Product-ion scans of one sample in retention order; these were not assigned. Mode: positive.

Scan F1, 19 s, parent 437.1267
80.948(57) 82.945(11) 140.068(59) 142.938(11) 164.921(169) 180.895(13) 203.053(35) 217.070(14) 284.868(38) 302.867(41) 379.121(170) 380.126(13) 401.095(10) 437.127(999)

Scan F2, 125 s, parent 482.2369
137.060(999) 151.040(136) 163.075(241) 167.071(462) 187.076(203) 217.085(227) 218.091(166) 219.102(263) 231.101(323) 249.113(147) 285.112(341) 359.112(210) 401.160(185) 441.155(169)

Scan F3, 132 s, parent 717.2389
175.036(104) 205.047(999) 279.084(118) 492.160(90) 717.245(243)

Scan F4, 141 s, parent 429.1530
89.060(81) 137.060(165) 167.070(999) 227.071(48) 232.070(79) 259.096(84) 283.096(72) 287.091(96) 305.102(99) 315.121(104) 429.155(96)

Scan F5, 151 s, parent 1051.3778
137.060(194) 167.070(298) 181.050(74) 191.070(128) 205.047(999) 219.101(130) 249.073(131) 249.112(755) 250.116(210) 401.161(201) 415.135(163) 419.171(129) 425.161(76) 429.153(169)

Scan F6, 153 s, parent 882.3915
137.059(221) 161.060(87) 167.070(183) 181.049(86) 183.065(163) 205.047(379) 217.086(186) 219.101(212) 231.103(170) 401.159(999) 402.165(130) 415.140(83) 419.170(489) 464.225(225)

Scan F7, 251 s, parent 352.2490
71.086(52) 80.948(118) 81.070(64) 95.049(65) 95.086(100) 105.069(62) 107.085(64) 109.101(98) 183.065(89) 289.180(110) 292.228(82) 293.210(140) 307.189(128) 352.252(999)

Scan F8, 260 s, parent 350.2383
59.061(51) 60.887(28) 61.897(28) 80.948(39) 95.085(53) 155.923(34) 284.735(36) 323.127(84) 350.238(999)

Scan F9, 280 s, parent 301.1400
80.948(46) 89.060(803) 90.063(66) 133.086(390) 143.918(43) 245.055(41) 283.175(340) 284.178(73) 301.141(999)

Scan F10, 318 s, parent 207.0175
80.948(999) 83.061(137) 84.960(112) 115.964(862) 124.087(226) 133.975(309) 148.087(246) 149.071(56) 156.991(44) 165.114(876) 165.991(98) 166.097(264) 184.001(122) 190.098(130)

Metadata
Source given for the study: environmental samples
Instrument: Q Exactive
Preparation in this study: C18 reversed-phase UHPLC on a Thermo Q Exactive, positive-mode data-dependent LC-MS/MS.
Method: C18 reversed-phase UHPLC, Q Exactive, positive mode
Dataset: EMP 500 Metabolomics
MassIVE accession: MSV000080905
